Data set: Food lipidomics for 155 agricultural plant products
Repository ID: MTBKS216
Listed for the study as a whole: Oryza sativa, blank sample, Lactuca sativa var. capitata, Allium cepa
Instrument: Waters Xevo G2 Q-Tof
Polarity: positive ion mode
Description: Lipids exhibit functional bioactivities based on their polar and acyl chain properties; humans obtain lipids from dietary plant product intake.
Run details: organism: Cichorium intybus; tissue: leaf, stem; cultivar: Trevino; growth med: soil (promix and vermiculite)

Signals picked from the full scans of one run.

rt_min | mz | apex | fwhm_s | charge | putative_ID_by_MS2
5.88 | 519.2967 | 6.4e3 | 7 | - |
5.88 | 654.6354 | 3.0e3 | 7 | - |
5.88 | 935.5864 | 2.0e3 | 11 | - |
5.88 | 565.5189 | 1.7e3 | 10 | 1 |
5.88 | 395.3690 | 1.7e3 | 6 | - |
5.88 | 640.5851 | 1.6e3 | 7 | 1 |
5.91 | 582.5418 | 1.7e3 | 10 | - |
5.94 | 666.6374 | 5.7e4 | 7 | 1 | C42H84NO4+
5.94 | 696.6482 | 2.1e4 | 7 | 1 |
5.94 | 798.6391 | 5.9e3 | 7 | 1 |
5.94 | 724.6900 | 3.7e3 | 7 | - |
5.94 | 1047.7905 | 3.0e3 | 9 | - |
5.94 | 425.2917 | 1.9e3 | 9 | 1 |
5.97 | 856.7013 | 8.8e4 | 11 | 1 | *OCC1OC(OC2CCC3(C)C(=CCC4C3CCC3(C)C(C(C)CCC(CC)C(C)C)CCC43)C2)C(O)C(O)C1O with * = one 18:2 acyl chain, C53H90O7 [M+NH4]+
5.99 | 589.5178 | 8.2e3 | 7 | - |
5.99 | 868.6886 | 4.6e3 | 7 | - |
5.99 | 840.6489 | 2.0e3 | 7 | - |
6.02 | 818.6854 | 2.0e4 | 7 | 1 | C50H92NO7+
6.02 | 882.7170 | 8.3e3 | 9 | 1 |
6.02 | 747.6058 | 7.5e3 | 17 | 1 |
6.02 | 783.6484 | 5.2e3 | 11 | 1 |
6.02 | 383.3674 | 2.2e3 | 7 | - |
6.02 | 765.6179 | 1.8e3 | 9 | 1 |
6.02 | 395.3665 | 1.7e3 | 13 | - |
6.05 | 828.6459 | 5.5e4 | 9 | 1 | PE 42:2, C47H90NO8P [M+H]+
6.05 | 830.6795 | 4.6e4 | 9 | 1 |
6.05 | 519.4759 | 3.4e4 | 8 | - |
6.09 | 871.5710 | 1.1e6 | 10 | 1 |
6.09 | 845.6957 | 9.9e3 | 22 | - |
6.09 | 871.3385 | 3.4e3 | 8 | 1 |
6.12 | 844.6939 | 2.3e4 | 20 | 1 |
6.12 | 668.6522 | 8.8e3 | 8 | 1 |
6.12 | 872.7301 | 2.0e3 | 12 | - |
6.15 | 1022.7859 | 7.4e3 | 8 | - |
6.15 | 870.5631 | 1.9e3 | 12 | - |
6.15 | 690.4993 | 1.9e3 | 27 | - |
6.18 | 832.6999 | 1.3e5 | 8 | 1 | Sitoindoside I, C51H90O7 [M+NH4]+
6.18 | 710.6634 | 4.4e4 | 8 | 1 |
6.18 | 397.3821 | 1.3e4 | 8 | 1 |
6.18 | 782.6422 | 1.0e4 | 8 | - |
6.18 | 680.6547 | 9.3e3 | 8 | - |
6.18 | 401.2888 | 7.3e3 | 8 | 1 |
6.18 | 569.4332 | 7.1e3 | 11 | 1 |
6.18 | 568.4269 | 4.4e3 | 10 | - |
6.22 | 1048.8018 | 1.5e4 | 8 | - |
6.22 | 671.5952 | 1.2e4 | 8 | 1 |
6.22 | 870.6970 | 1.1e4 | 20 | - |
6.22 | 688.6225 | 3.4e3 | 6 | - |
6.25 | 900.7466 | 1.0e4 | 7 | 1 |
6.28 | 858.7159 | 4.8e4 | 7 | 1 | C53H96NO7+
6.28 | 842.6594 | 8.4e3 | 6 | 1 |
6.28 | 872.7072 | 2.0e3 | 6 | - |
6.28 | 714.5059 | 1.9e3 | 35 | 1 |
6.28 | 894.5386 | 1.8e3 | 18 | - |
6.31 | 533.4915 | 9.0e3 | 7 | 1 |
6.31 | 1030.7879 | 2.6e3 | 7 | 1 |
6.31 | 690.5096 | 2.1e3 | 38 | - |
6.31 | 1074.8149 | 1.6e3 | 8 | - |
6.35 | 830.6633 | 4.6e3 | 4 | 1 |
6.35 | 712.6785 | 4.3e3 | 6 | - |
6.37 | 884.7369 | 4.0e3 | 11 | 1 |
6.40 | 1024.7987 | 2.9e4 | 6 | 1 | C59H110NO12+
6.43 | 553.4383 | 3.8e4 | 18 | 1 |
6.43 | 694.6683 | 1.1e4 | 5 | 1 |
6.43 | 552.4314 | 8.4e3 | 18 | - |
6.43 | 724.6857 | 1.6e3 | 7 | - |
6.49 | 1050.8119 | 6.4e3 | 7 | - |
6.52 | 829.7013 | 1.7e4 | 6 | 1 |
6.52 | 856.6714 | 3.8e3 | 7 | 1 |
6.52 | 780.6269 | 2.9e3 | 10 | 1 |
6.57 | 605.5599 | 9.8e3 | 5 | - |
6.57 | 569.4892 | 2.2e3 | 6 | - |
6.58 | 547.5067 | 1.4e5 | 6 | 1 |
6.58 | 1094.0036 | 8.6e3 | 5 | 1 |
6.58 | 517.4960 | 6.1e3 | 6 | 1 |
6.58 | 634.5770 | 2.4e3 | 3 | 1 |
6.60 | 607.5758 | 2.2e3 | 5 | - |
6.61 | 884.7079 | 1.9e3 | 16 | - |
6.61 | 782.6408 | 1.8e3 | 10 | 1 |
6.62 | 535.4287 | 2.7e3 | 9 | - |
6.63 | 860.7285 | 7.6e3 | 5 | 1 |
6.68 | 738.6912 | 5.6e3 | 5 | 1 |
6.68 | 873.5712 | 2.1e3 | 4 | - |
6.68 | 777.6771 | 1.7e3 | 4 | - |
6.69 | 1462.9693 | 2.5e3 | 14 | 1 |
6.69 | 886.7431 | 3.0e3 | 4 | 1 |
6.69 | 873.7137 | 2.5e3 | 14 | - |
6.71 | 1026.8131 | 4.7e3 | 3 | 1 |
6.71 | 776.6702 | 2.2e3 | 5 | - |
6.71 | 690.5023 | 1.9e3 | 11 | - |
6.72 | 535.5068 | 4.9e3 | 16 | - |
6.72 | 872.7093 | 4.1e3 | 12 | - |
6.75 | 536.5107 | 1.9e3 | 11 | - |
6.77 | 536.4300 | 1.9e3 | 5 | 1 |
6.81 | 1052.8294 | 3.8e3 | 5 | 1 |
6.82 | 470.4922 | 4.9e3 | 4 | 1 |
6.83 | 562.5257 | 2.2e3 | 5 | - |
6.83 | 893.5394 | 1.7e3 | 25 | - |
6.84 | 561.5219 | 5.9e3 | 5 | - |
6.85 | 535.5112 | 2.8e3 | 5 | - |
6.89 | 864.6271 | 2.1e4 | 5 | 1 |
6.89 | 574.5549 | 1.8e4 | 5 | 1 |
6.89 | 296.2593 | 1.5e4 | 5 | 1 |
6.89 | 557.5269 | 8.5e3 | 5 | 1 |
6.89 | 829.7031 | 7.5e3 | 5 | 1 |
6.89 | 297.2606 | 3.1e3 | 6 | - |
6.91 | 848.7281 | 4.0e3 | 5 | 1 |
6.91 | 1464.9835 | 2.5e3 | 10 | - |
6.98 | 580.4628 | 2.2e3 | 5 | 1 |
6.99 | 872.7121 | 1.7e3 | 9 | - |
6.99 | 519.5130 | 2.2e3 | 4 | - |
7.01 | 722.6655 | 3.1e3 | 5 | 1 |
7.01 | 1464.9966 | 2.5e3 | 9 | 1 |
7.03 | 749.6254 | 2.8e3 | 7 | - |
7.03 | 595.4879 | 1.6e3 | 4 | - |
7.04 | 766.6484 | 1.7e4 | 5 | 1 |
7.04 | 535.4291 | 1.0e4 | 8 | - |
7.04 | 857.5231 | 6.1e3 | 6 | 1 |
7.04 | 855.5193 | 5.5e3 | 6 | 1 |
7.04 | 749.6171 | 3.4e3 | 7 | - |
7.05 | 690.5059 | 2.1e3 | 29 | - |
7.07 | 575.5377 | 1.2e4 | 5 | 1 |
7.07 | 748.6168 | 2.9e3 | 7 | - |
7.07 | 941.6530 | 2.5e3 | 7 | 1 |
7.07 | 561.5641 | 1.7e3 | 6 | 1 |
7.10 | 698.5840 | 2.0e3 | 5 | 1 |
7.11 | 812.6552 | 5.3e4 | 5 | 1 |
7.11 | 795.6274 | 9.4e3 | 5 | 1 |
7.11 | 853.6802 | 8.3e3 | 5 | 1 |
7.11 | 854.6973 | 6.8e3 | 4 | 1 |
7.11 | 903.5259 | 3.8e3 | 5 | 1 |
7.12 | 197.0808 | 5.2e3 | 6 | 1 |
7.12 | 901.5357 | 3.1e3 | 5 | 1 |
7.13 | 768.6637 | 9.8e3 | 5 | 1 |
7.13 | 545.5270 | 4.4e3 | 6 | 1 |
7.13 | 1467.0080 | 2.2e3 | 15 | 1 |
7.13 | 858.5409 | 1.7e3 | 3 | - |
7.15 | 804.7070 | 3.0e3 | 5 | 1 |
7.15 | 750.6269 | 2.2e3 | 7 | - |
7.15 | 751.6327 | 1.8e3 | 6 | - |
7.16 | 890.7226 | 9.2e4 | 5 | 1 |
7.16 | 895.6799 | 2.2e3 | 4 | - |
7.16 | 859.5377 | 2.2e3 | 7 | 1 |
7.17 | 932.7618 | 7.7e3 | 5 | 1 |
7.17 | 931.7487 | 7.0e3 | 5 | - |
7.17 | 918.7558 | 1.8e3 | 5 | 1 |
7.20 | 576.5650 | 5.2e3 | 5 | 1 |
7.21 | 576.5723 | 5.8e3 | 7 | 1 |
7.21 | 298.2724 | 5.1e3 | 5 | - |
7.22 | 594.4774 | 4.5e3 | 9 | - |
7.22 | 559.5442 | 2.7e3 | 6 | 1 |
7.24 | 563.5383 | 2.7e3 | 15 | - |
7.27 | 840.7036 | 4.5e3 | 3 | 1 |
7.27 | 595.4795 | 2.7e3 | 9 | - |
7.32 | 876.7640 | 2.9e3 | 3 | 1 |
7.33 | 866.7232 | 3.5e3 | 5 | 1 |
7.35 | 498.5261 | 1.7e3 | 4 | 1 |
7.36 | 830.7054 | 2.5e3 | 2 | - |
7.42 | 897.6968 | 2.8e3 | 6 | - |
7.44 | 892.7368 | 1.9e5 | 6 | 1 | TG 54:8, C57H94O6 [M+NH4]+
7.44 | 933.7629 | 1.3e4 | 6 | - | C59H101N2O6+
7.44 | 934.7727 | 1.3e4 | 6 | 1 |
7.44 | 920.7659 | 2.3e3 | 7 | 1 |
7.44 | 690.5176 | 1.9e3 | 6 | - |
7.44 | 578.5885 | 1.9e3 | 6 | 1 |
7.46 | 1008.8354 | 2.2e3 | 16 | - |
7.46 | 712.4903 | 1.7e3 | 53 | 1 |
7.47 | 954.8185 | 2.5e3 | 9 | - |
7.47 | 855.7237 | 1.9e3 | 5 | - |
7.49 | 928.7955 | 1.3e4 | 10 | 1 |
7.52 | 829.7054 | 8.6e3 | 5 | 1 |
7.52 | 880.7356 | 2.0e3 | 6 | - |
7.53 | 916.7968 | 4.7e3 | 5 | 1 |
7.55 | 994.8546 | 2.2e3 | 11 | 1 |
7.56 | 521.5282 | 3.6e3 | 13 | 1 |
7.56 | 832.7431 | 2.6e3 | 6 | 1 |
7.56 | 872.5781 | 2.2e3 | 28 | - |
7.58 | 537.4413 | 6.4e4 | 9 | 1 |
7.58 | 690.5053 | 2.4e3 | 40 | - |
7.58 | 203.1795 | 1.8e3 | 7 | - |
7.58 | 1181.7773 | 1.7e3 | 10 | 1 |
7.60 | 536.4352 | 6.2e4 | 17 | - |
7.60 | 538.5519 | 3.6e3 | 15 | 1 |
7.60 | 714.5015 | 2.3e3 | 18 | 1 |
7.61 | 535.4278 | 1.4e4 | 8 | - |
7.61 | 581.4324 | 1.3e4 | 8 | 1 |
7.61 | 553.4383 | 7.8e3 | 6 | 1 |
7.61 | 595.4747 | 2.2e3 | 8 | 1 |
7.62 | 654.6176 | 3.0e3 | 6 | - |
7.62 | 444.3742 | 1.7e3 | 8 | - |
7.67 | 868.7355 | 5.2e4 | 5 | 1 | TG 52:6, C55H94O6 [M+NH4]+
7.67 | 909.7643 | 4.6e3 | 5 | - |
7.69 | 894.7513 | 2.0e5 | 6 | 1 |
7.69 | 922.7847 | 3.3e3 | 5 | 1 |
7.69 | 899.7098 | 2.7e3 | 6 | - |
7.69 | 1010.8391 | 2.1e3 | 8 | 1 |
7.71 | 936.7889 | 1.3e4 | 8 | 1 |
7.71 | 935.7805 | 1.2e4 | 10 | - |
7.77 | 994.8620 | 2.3e3 | 11 | 1 |
7.81 | 844.7409 | 2.7e3 | 10 | 1 |
7.81 | 714.5038 | 1.8e3 | 25 | - |
7.83 | 766.6484 | 4.0e5 | 7 | 1 |
7.83 | 749.6222 | 1.1e4 | 6 | 1 |
7.83 | 771.6044 | 3.6e3 | 7 | - |
7.83 | 787.5904 | 1.6e3 | 7 | - |
7.86 | 855.5213 | 1.7e4 | 8 | 1 |
7.86 | 808.6876 | 4.9e3 | 7 | - |
7.86 | 766.5477 | 3.9e3 | 6 | - |
7.86 | 644.5951 | 2.2e3 | 6 | - |
7.86 | 772.5981 | 1.9e3 | 7 | - |
7.86 | 942.8094 | 1.6e3 | 11 | - |
7.91 | 1036.8699 | 2.1e3 | 13 | 1 |
7.93 | 870.7542 | 8.4e4 | 6 | 1 | C55H100NO6+
7.93 | 911.7812 | 7.3e3 | 6 | 1 |
7.93 | 956.8283 | 3.8e3 | 11 | 1 |
7.93 | 875.7152 | 2.2e3 | 6 | - |
7.97 | 1012.8546 | 1.7e3 | 7 | 1 |
7.98 | 896.7698 | 1.4e5 | 6 | 1 | TG 54:6, C57H98O6 [M+NH4]+
7.98 | 938.8060 | 8.4e3 | 6 | 1 |
7.98 | 937.7961 | 8.3e3 | 6 | - |
7.98 | 944.8245 | 4.5e3 | 6 | 1 |
7.98 | 901.7297 | 2.5e3 | 7 | 1 |
7.98 | 924.8001 | 2.4e3 | 5 | 1 |
8.02 | 829.7080 | 2.1e3 | 9 | 1 |
8.06 | 658.6171 | 4.2e3 | 3 | 1 |
8.06 | 820.7446 | 1.6e3 | 5 | - |
8.09 | 658.6121 | 3.3e3 | 4 | - |
8.09 | 922.7853 | 2.3e3 | 5 | 1 |
8.14 | 682.6470 | 6.8e3 | 7 | 1 |
8.16 | 409.3797 | 1.8e3 | 5 | - |
8.16 | 884.7709 | 1.6e3 | 5 | - |
8.17 | 1022.8889 | 2.2e3 | 5 | 1 |
8.18 | 682.6534 | 2.7e3 | 3 | - |
8.19 | 846.7537 | 6.3e3 | 6 | 1 |
8.20 | 915.8201 | 2.9e3 | 5 | 1 |
8.21 | 988.8608 | 1.6e3 | 7 | 1 |
8.22 | 872.7689 | 7.8e4 | 6 | 1 |
8.22 | 913.7971 | 7.3e3 | 6 | - |
8.22 | 877.7268 | 2.9e3 | 6 | 1 |
8.23 | 914.8078 | 8.2e3 | 6 | 1 |
8.28 | 898.7850 | 6.9e4 | 6 | 1 | TG 54:5, C57H100O6 [M+NH4]+
8.28 | 939.8133 | 6.3e3 | 6 | - |
8.28 | 926.8200 | 2.0e3 | 9 | 1 |
8.30 | 940.8210 | 6.1e3 | 6 | 1 |
8.30 | 722.6787 | 5.2e3 | 7 | - |
8.31 | 903.7365 | 1.7e3 | 8 | 1 |
8.36 | 672.6270 | 2.3e3 | 4 | - |
8.39 | 924.8017 | 3.2e3 | 6 | 1 |
8.40 | 822.7550 | 2.2e3 | 6 | 1 |
8.41 | 690.5041 | 1.6e3 | 28 | - |
8.41 | 924.7875 | 2.3e3 | 2 | 1 |
8.41 | 995.8606 | 2.2e3 | 6 | 1 |
8.41 | 714.5093 | 1.7e3 | 19 | - |
8.43 | 994.8568 | 3.3e3 | 5 | - |
8.49 | 848.7664 | 1.4e4 | 6 | 1 | TG 50:2, C53H98O6 [M+NH4]+
8.54 | 916.8203 | 2.1e3 | 3 | - |
8.55 | 874.7835 | 2.6e4 | 5 | 1 | C55H104NO6+
8.56 | 915.8126 | 2.1e3 | 7 | - |
8.57 | 686.6431 | 3.6e3 | 6 | 1 |
8.57 | 632.6335 | 2.5e3 | 7 | 1 |
8.59 | 831.7178 | 1.4e4 | 6 | 1 |
8.59 | 848.7465 | 9.0e3 | 6 | 1 |
8.59 | 830.7130 | 2.3e3 | 8 | - |
8.59 | 941.8208 | 2.0e3 | 8 | - |
8.59 | 704.6308 | 1.6e3 | 12 | 1 |
8.61 | 900.7968 | 2.1e4 | 7 | 1 |
8.63 | 942.8287 | 3.2e3 | 5 | - |
8.63 | 690.6144 | 1.9e3 | 9 | - |
8.69 | 926.8142 | 2.2e3 | 5 | 1 |
8.69 | 714.5035 | 1.8e3 | 15 | - |
8.75 | 824.7663 | 2.2e3 | 3 | 1 |
8.76 | 690.5036 | 2.6e3 | 13 | - |
8.78 | 750.7076 | 6.0e3 | 5 | - |
8.80 | 751.7122 | 3.4e3 | 4 | 1 |
8.81 | 536.4377 | 1.7e3 | 4 | - |
8.82 | 852.7832 | 1.7e3 | 3 | - |
8.83 | 1022.8872 | 4.3e3 | 5 | - |
8.84 | 850.7826 | 4.8e3 | 6 | 1 |
8.84 | 1023.8910 | 3.2e3 | 5 | - |
8.87 | 790.7436 | 2.1e3 | 12 | - |
8.89 | 690.6160 | 1.6e3 | 5 | - |
8.89 | 876.8004 | 6.0e3 | 7 | 1 |
8.90 | 409.3823 | 4.2e3 | 8 | 1 |
8.91 | 634.6498 | 3.0e3 | 3 | 1 |
8.94 | 902.8170 | 6.5e3 | 7 | 1 |
8.94 | 690.5089 | 1.8e3 | 9 | - |
8.95 | 877.7958 | 2.2e3 | 2 | - |
9.00 | 692.6336 | 1.0e4 | 7 | - | C47H82NO2+
9.01 | 397.3816 | 5.7e3 | 6 | - |
9.02 | 545.5081 | 7.7e3 | 5 | 1 |
9.02 | 714.5081 | 1.8e3 | 17 | - |
9.02 | 398.3856 | 1.8e3 | 5 | - |
9.03 | 693.6365 | 5.7e3 | 6 | - |
9.05 | 536.4445 | 1.8e3 | 2 | - |
9.09 | 693.6265 | 1.8e3 | 2 | - |
9.10 | 660.6594 | 1.9e3 | 2 | - |
9.10 | 660.6665 | 1.7e3 | 3 | 1 |
9.13 | 409.3793 | 2.3e3 | 1 | - |
9.16 | 409.3814 | 2.0e3 | 2 | - |
9.17 | 828.7811 | 2.0e3 | 5 | - |
9.18 | 978.8645 | 5.3e3 | 6 | 1 |
9.18 | 850.7540 | 2.4e3 | 7 | - |
9.20 | 848.7486 | 1.1e4 | 7 | 1 |
9.25 | 992.8441 | 2.0e4 | 9 | 1 |
9.25 | 1034.8809 | 3.0e3 | 8 | 1 |
9.25 | 1033.8694 | 2.5e3 | 8 | - |
9.29 | 714.5059 | 2.1e3 | 9 | - |
9.31 | 831.7206 | 3.2e4 | 7 | 1 |
9.31 | 431.3508 | 1.4e4 | 7 | 1 |
9.31 | 830.7124 | 4.3e3 | 12 | - |
9.31 | 829.7128 | 2.3e3 | 10 | - |
9.36 | 410.3856 | 3.1e3 | 8 | - |
9.39 | 818.7745 | 6.0e3 | 5 | 1 |
9.39 | 398.3831 | 1.9e3 | 3 | - |
9.40 | 1359.2688 | 1.6e3 | 6 | 1 |
9.40 | 391.2838 | 1.6e3 | 18 | - |
9.41 | 694.6491 | 9.5e3 | 6 | - |
9.41 | 397.3824 | 7.1e3 | 6 | 1 |
9.41 | 690.5063 | 2.2e3 | 27 | - |
9.42 | 695.6524 | 4.9e3 | 6 | - |
9.44 | 409.3820 | 1.0e4 | 12 | - |
9.47 | 662.6815 | 2.2e3 | 4 | 1 |
9.51 | 545.5079 | 1.0e4 | 6 | 1 |
9.52 | 859.8002 | 2.4e3 | 5 | 1 |
9.54 | 859.8085 | 1.8e3 | 6 | - |
9.54 | 714.5060 | 1.8e3 | 9 | - |
9.54 | 391.2882 | 1.6e3 | 2 | - |
9.61 | 1006.8968 | 2.2e3 | 5 | 1 |
9.65 | 688.6967 | 3.6e3 | 5 | - |
9.72 | 1020.8778 | 2.6e4 | 8 | 1 |
9.72 | 1061.9053 | 5.0e3 | 7 | 1 |
9.72 | 747.6114 | 1.9e3 | 5 | - |
9.75 | 908.8253 | 4.5e3 | 6 | 1 |
9.92 | 391.2837 | 1.7e3 | 17 | - |
9.93 | 714.5017 | 1.6e3 | 3 | - |
9.94 | 858.8019 | 1.8e3 | 4 | - |
10.01 | 690.7115 | 3.0e3 | 6 | - |
10.03 | 691.7143 | 1.7e3 | 6 | - |
10.06 | 912.8316 | 1.8e3 | 3 | - |
10.08 | 910.8384 | 8.8e3 | 5 | 1 |
10.09 | 1059.0042 | 1.6e3 | 6 | - |
10.16 | 714.5017 | 1.8e3 | 8 | - |
10.44 | 886.8342 | 4.4e3 | 5 | 1 |
10.61 | 391.2842 | 1.7e3 | 16 | - |
10.91 | 391.2855 | 1.7e3 | 13 | - |
10.97 | 914.8701 | 2.3e3 | 6 | - |
11.15 | 391.2834 | 1.6e3 | 29 | - |
11.32 | 690.5050 | 2.0e3 | 26 | - |
11.33 | 1244.0564 | 2.0e3 | 6 | - |
11.34 | 1245.0600 | 1.7e3 | 3 | - |
11.68 | 391.2845 | 1.9e3 | 29 | 1 |
12.21 | 391.2843 | 1.6e3 | 24 | - |
12.78 | 690.5085 | 2.0e3 | 13 | - |
12.80 | 714.5058 | 2.3e3 | 10 | - |
13.38 | 144.9826 | 3.8e3 | 30 | 1 |
13.47 | 146.9809 | 1.9e3 | 15 | - |
